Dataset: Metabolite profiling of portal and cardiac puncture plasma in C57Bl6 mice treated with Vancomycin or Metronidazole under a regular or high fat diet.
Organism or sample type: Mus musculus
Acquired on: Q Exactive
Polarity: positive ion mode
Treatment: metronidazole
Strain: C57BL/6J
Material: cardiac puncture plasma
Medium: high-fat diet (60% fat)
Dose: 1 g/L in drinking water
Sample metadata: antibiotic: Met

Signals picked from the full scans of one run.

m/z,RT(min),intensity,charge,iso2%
348.151,8.48,4.1e5,-,-
141.983,8.48,3.0e5,-,-
123.080,8.48,2.2e5,-,-
226.011,8.49,7.6e5,-,-
491.204,8.49,5.2e5,-,-
513.186,8.49,2.6e5,1,-
190.118,8.49,1.9e5,-,-
257.201,8.50,9.0e5,2,-
361.138,8.50,8.8e5,-,-
161.969,8.50,3.4e5,-,-
111.020,8.50,3.3e5,-,-
362.130,8.50,1.8e5,-,-
583.400,8.50,1.8e5,-,-
189.122,8.50,7.7e5,1,-
151.096,8.50,4.6e5,-,-
228.006,8.51,2.9e5,-,-
220.065,8.52,2.0e5,-,-
198.084,8.52,1.7e6,1,-
292.705,8.52,2.3e5,-,-
214.058,8.53,2.9e5,1,5
257.030,8.53,3.4e5,1,-
292.203,8.54,7.4e5,-,-
181.987,8.54,2.8e5,-,-
146.080,8.54,4.9e5,-,-
241.057,8.54,4.4e5,1,-
562.339,8.55,1.5e6,2,-
153.570,8.55,1.9e5,-,-
387.305,8.55,2.1e5,1,-
175.107,8.55,3.4e5,-,-
146.979,8.56,3.5e5,-,-
194.095,8.59,1.7e5,-,-
343.085,8.59,1.5e6,1,9
327.111,8.59,9.6e5,1,6
154.067,8.59,3.2e5,2,-
144.555,8.59,2.6e5,-,-
288.103,8.60,3.6e5,1,-
75.099,8.61,4.8e5,-,-
198.086,8.61,3.2e5,1,-
125.986,8.62,3.6e5,-,-
104.070,8.62,3.1e5,-,-
104.106,8.62,1.0e6,-,-
128.018,8.62,4.4e5,-,-
216.062,8.63,1.0e6,1,-
75.099,8.64,5.0e5,-,-
262.126,8.64,2.9e5,1,-
112.005,8.64,2.2e5,-,-
255.089,8.64,2.0e5,-,-
221.168,8.64,1.5e6,2,-
94.044,8.64,2.9e5,-,-
111.009,8.65,3.3e5,-,-
245.159,8.65,2.8e5,-,-
584.352,8.65,1.7e6,2,-
253.182,8.65,2.7e5,-,-
112.005,8.66,7.7e5,-,-
104.070,8.67,2.8e6,1,-
256.211,8.68,6.4e5,1,-
170.045,8.68,5.8e5,1,13
284.206,8.68,3.8e5,-,-
195.122,8.68,7.6e5,-,-
585.355,8.68,4.0e5,-,-
355.977,8.68,1.8e5,-,-
176.127,8.68,1.8e5,-,-
94.045,8.69,2.3e6,-,-
111.009,8.69,9.4e5,1,-
146.029,8.69,6.0e5,1,17
123.040,8.69,4.7e5,1,16
95.043,8.69,3.4e5,-,-
94.545,8.69,3.0e5,-,-
261.142,8.69,2.5e5,-,-
241.998,8.69,2.1e6,1,-
291.974,8.69,4.2e5,-,-
268.958,8.69,2.8e5,1,30
177.995,8.69,2.1e5,-,-
223.987,8.69,4.9e5,1,24
82.537,8.70,6.4e5,-,-
94.045,8.70,2.4e6,-,-
243.995,8.70,5.6e5,-,-
82.013,8.70,4.0e5,-,-
152.032,8.70,2.6e5,-,-
155.029,8.70,2.0e5,-,-
244.211,8.71,1.8e6,1,-
276.117,8.71,5.0e5,-,-
114.558,8.71,5.0e5,-,-
94.545,8.71,3.0e5,-,-
151.028,8.72,3.6e5,-,-
85.027,8.72,5.4e5,-,-
293.188,8.73,1.7e5,-,-
205.120,8.73,1.2e6,-,-
85.028,8.73,7.5e5,-,-
226.103,8.73,7.5e5,-,-
145.049,8.73,6.0e5,-,-
562.339,8.73,4.3e5,-,-
167.031,8.73,1.7e5,-,-
118.064,8.74,2.6e5,-,-
330.146,8.74,2.3e5,-,-
217.103,8.75,2.1e5,-,-
129.065,8.76,7.1e5,-,-
272.206,8.76,2.6e5,-,-
145.169,8.76,2.5e5,-,-
562.840,8.76,2.1e5,2,-
248.147,8.77,7.6e5,1,-
365.158,8.78,1.9e5,-,-
262.163,8.78,1.4e6,1,-
84.959,8.79,3.8e5,-,-
606.365,8.79,1.8e6,2,-
188.034,8.79,1.9e5,-,-
84.959,8.82,9.7e5,-,-
102.033,8.82,2.0e5,-,-
132.137,8.84,3.3e5,-,-
280.991,8.84,1.8e5,-,-
110.008,8.85,8.8e5,-,-
102.033,8.85,5.7e5,-,-
111.038,8.85,5.6e5,-,-
221.168,8.85,2.8e5,2,-
208.038,8.85,1.1e6,1,-
173.200,8.85,2.5e5,-,-
90.525,8.86,2.4e5,-,-
84.959,8.86,2.3e6,-,-
257.975,8.86,1.8e5,-,-
140.999,8.87,3.6e5,-,-
99.531,8.87,3.5e5,-,-
100.111,8.87,1.9e5,-,-
126.989,8.87,5.7e5,-,-
584.854,8.87,2.9e5,-,-
84.959,8.88,2.6e6,-,-
193.973,8.88,5.6e5,-,-
282.903,8.89,2.0e5,-,-
90.525,8.89,3.1e5,-,-
176.127,8.89,1.8e5,-,-
103.038,8.89,1.7e5,-,-
102.127,8.90,2.6e6,-,-
111.038,8.90,1.1e6,-,-
122.546,8.90,6.6e5,-,-
240.179,8.90,2.4e5,-,-
84.959,8.90,2.7e6,-,-
152.946,8.90,7.8e5,-,-
629.380,8.90,5.4e5,-,-
273.953,8.90,5.1e5,-,-
296.968,8.90,3.8e5,-,-
214.916,8.90,3.8e5,-,-
170.957,8.90,2.6e5,-,-
125.020,8.90,2.1e5,-,-
185.022,8.90,1.3e6,-,-
168.015,8.90,7.2e5,-,-
129.978,8.90,4.5e5,-,-
111.540,8.90,2.3e5,-,-
323.215,8.91,1.7e6,1,-
345.197,8.91,8.2e5,-,-
102.033,8.91,7.5e5,-,-
255.942,8.91,6.3e5,-,-
99.531,8.91,3.3e5,-,-
128.070,8.91,2.2e5,-,-
628.377,8.91,1.9e6,2,-
248.147,8.91,1.2e6,-,-
200.067,8.91,1.0e6,-,-
173.201,8.92,3.3e5,-,-
171.005,8.92,2.9e5,-,-
232.926,8.92,3.3e5,-,-
640.048,8.92,1.8e5,-,-
300.199,8.93,2.0e5,-,-
162.121,8.94,1.5e6,-,-
135.101,8.96,2.7e5,-,-
243.683,8.96,2.4e5,-,-
141.065,8.96,1.3e6,-,-
118.085,8.96,1.2e6,-,-
176.164,8.97,9.5e5,-,-
243.181,8.97,8.7e5,-,-
102.033,8.97,5.2e5,-,-
245.074,8.97,2.6e5,-,-
84.959,8.98,1.8e6,-,-
143.153,8.98,3.3e5,-,-
341.288,8.99,6.1e5,1,-
606.365,9.00,5.1e5,1,-
217.103,9.00,1.8e5,-,-
173.077,9.00,4.1e5,-,-
606.867,9.01,3.2e5,-,-
100.111,9.01,1.8e5,-,-
102.033,9.03,2.9e5,-,-
651.393,9.03,3.9e5,-,-
81.017,9.03,2.5e5,-,-
127.122,9.04,4.1e5,-,-
650.390,9.05,1.4e6,2,-
118.079,9.05,1.3e6,-,-
118.078,9.06,6.9e5,-,-
128.070,9.06,1.8e5,-,-
330.145,9.07,2.7e5,-,-
202.037,9.07,2.4e5,-,-
191.174,9.07,2.0e5,-,-
119.091,9.08,1.1e6,-,-
273.119,9.08,1.5e6,1,7
491.302,9.08,9.0e5,-,-
132.101,9.08,3.8e5,-,-
258.142,9.08,2.5e5,-,-
121.093,9.08,2.3e5,-,-
640.045,9.09,1.9e5,-,-
374.223,9.09,5.2e5,-,-
628.879,9.09,3.7e5,-,-
160.008,9.09,2.2e5,-,-
156.041,9.10,1.9e6,-,-
294.211,9.10,5.9e5,-,-
